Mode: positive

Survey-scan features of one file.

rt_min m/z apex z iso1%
14.64 578.554 3.2e1 - -
14.64 487.360 1.5e1 - -
14.65 449.260 3.9e1 - -
14.65 566.554 3.3e1 - -
14.65 509.480 1.6e1 - -
14.65 467.268 6.7e1 - -
14.65 539.180 5.0e1 - -
14.65 452.413 1.7e1 - -
14.66 592.574 3.4e1 - -
14.66 542.192 2.8e1 - -
14.66 638.645 2.1e1 - -
14.66 165.989 1.8e1 - -
14.67 302.977 5.1e1 - -
14.67 145.954 3.1e1 - -
14.67 284.911 2.4e1 - -
14.67 533.480 1.4e1 - -
14.68 969.522 1.8e1 - -
14.68 607.598 1.7e1 - -
14.69 367.618 2.8e1 - -
14.69 545.191 1.4e1 - -
14.70 548.496 3.1e1 - -
14.70 578.566 2.4e1 - -
14.70 991.548 1.3e1 - -
14.71 492.452 2.9e1 - -
14.71 606.581 2.7e1 - -
14.71 648.633 2.1e1 - -
14.71 516.448 1.5e1 - -
14.71 302.971 5.4e1 - -
14.71 568.556 3.9e1 - -
14.71 534.496 3.3e1 - -
14.71 632.592 2.9e1 - -
14.71 687.105 1.8e1 - -
14.71 652.645 1.6e1 - -
14.72 314.271 7.0e1 - -
14.72 520.478 3.1e1 - -
14.72 604.569 2.7e1 - -
14.73 485.274 5.8e1 - -
14.73 140.991 4.7e1 - -
14.73 141.983 3.6e1 - -
14.73 539.190 3.4e1 - -
